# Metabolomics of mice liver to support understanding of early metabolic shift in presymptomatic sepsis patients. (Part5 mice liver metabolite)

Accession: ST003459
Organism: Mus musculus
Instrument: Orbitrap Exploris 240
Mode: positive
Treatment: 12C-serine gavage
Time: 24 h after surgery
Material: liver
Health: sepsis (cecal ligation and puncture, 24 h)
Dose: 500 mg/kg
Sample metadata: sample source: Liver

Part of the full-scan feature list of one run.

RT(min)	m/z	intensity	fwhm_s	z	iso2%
13.53	427.391	2.0e5	6	-	-
13.53	206.988	6.7e4	8	-	-
13.53	199.133	6.1e4	9	-	-
13.54	303.289	1.6e5	12	-	-
13.54	154.123	6.0e4	6	-	-
13.55	150.112	6.9e4	7	-	-
13.56	703.214	7.3e4	11	-	-
13.56	600.698	7.1e4	10	-	-
13.56	471.795	7.0e4	5	-	-
13.57	595.372	7.3e4	14	-	-
13.57	315.134	7.0e4	40	-	-
13.57	207.174	6.4e4	5	-	-
13.57	190.988	5.9e4	7	-	-
13.57	184.133	5.7e4	11	-	-
13.58	518.404	7.6e4	13	-	-
13.58	153.127	6.7e4	11	-	-
13.58	241.143	5.8e4	3	-	-
13.59	181.987	7.5e4	14	-	-
13.59	246.862	6.9e4	6	-	-
13.59	103.050	6.7e4	23	-	-
13.59	119.086	6.7e4	9	-	-
13.59	319.284	6.0e4	14	-	-
13.60	524.415	1.3e5	11	-	-
13.62	88.039	6.0e4	9	-	-
13.62	70.073	5.9e4	4	-	-
13.62	215.070	5.8e4	6	-	-
13.63	702.214	1.1e5	14	-	-
13.63	337.932	5.9e4	6	-	-
13.63	297.242	5.8e4	16	-	-
13.64	193.970	7.6e4	77	-	-
13.64	269.211	7.0e4	5	-	-
13.64	315.253	6.7e4	5	-	-
13.64	282.204	6.6e4	13	-	-
13.64	591.496	5.9e4	13	-	-
13.65	489.315	6.4e4	5	-	-
13.66	716.437	8.7e4	16	-	-
13.66	517.778	7.4e4	14	-	-
13.66	230.183	6.8e4	19	-	-
13.66	135.969	6.1e4	12	-	-
13.66	210.110	5.9e4	7	-	-
13.66	700.261	5.7e4	24	-	-
13.67	480.390	1.1e5	7	-	-
13.68	528.768	6.8e4	7	-	-
13.68	600.698	6.1e4	5	-	-
13.69	215.126	5.9e4	22	-	-
13.70	672.526	1.1e5	7	-	-
13.70	289.274	7.9e4	53	-	-
13.70	270.279	7.5e4	20	-	-
13.70	684.203	6.2e4	5	-	-
13.70	187.096	6.1e4	17	-	-
13.70	89.964	5.8e4	9	-	-
13.71	143.070	6.2e4	5	-	-
13.71	88.087	6.0e4	7	-	-
13.71	287.269	5.7e4	7	-	-
13.73	331.889	7.9e4	25	-	-
13.74	366.373	2.5e5	32	-	-
13.74	445.288	6.8e4	11	-	-
13.75	502.840	6.4e4	6	-	-
13.76	379.282	8.6e4	7	-	-
13.76	701.410	7.5e4	46	-	-
13.76	388.355	7.4e4	21	-	-
13.76	85.101	7.2e4	35	-	-
13.76	300.290	6.8e4	20	-	-
13.76	106.086	6.5e4	10	-	-
13.76	326.147	6.5e4	9	-	-
13.76	570.457	6.4e4	20	-	-
13.76	150.112	5.7e4	6	-	-
13.77	364.834	9.0e4	149	-	-
13.77	365.303	7.0e4	23	-	-
13.77	291.195	6.1e4	19	-	-
13.77	257.247	5.8e4	10	-	-
13.77	357.300	5.7e4	6	-	-
13.78	350.326	7.9e4	18	-	-
13.78	187.133	7.0e4	11	-	-
13.78	518.812	6.7e4	37	-	-
13.78	467.301	6.4e4	7	-	-
13.79	628.499	1.6e5	8	1	-
13.79	265.253	6.7e4	3	-	-
13.79	313.177	6.4e4	3	-	-
13.79	177.956	6.1e4	11	-	-
13.79	135.969	5.7e4	3	-	-
13.80	281.246	1.5e5	9	-	-
13.80	340.394	1.2e5	24	-	-
13.80	367.376	8.0e4	20	-	-
13.80	361.222	8.0e4	12	-	-
13.80	139.075	7.9e4	82	-	-
13.80	197.117	7.8e4	12	-	-
13.80	246.862	7.5e4	18	-	-
13.80	119.085	6.4e4	5	-	-
13.80	804.489	6.3e4	7	-	-
13.80	471.796	5.6e4	7	-	-
13.81	631.393	7.8e4	11	-	-
13.81	431.777	7.7e4	9	-	-
13.81	181.987	6.8e4	3	-	-
13.81	184.133	5.9e4	11	-	-
13.82	144.983	8.1e4	63	-	-
13.82	565.855	7.8e4	8	-	-
13.82	148.097	7.0e4	20	-	-
13.82	455.288	6.0e4	6	-	-
13.84	281.912	9.9e4	193	-	-
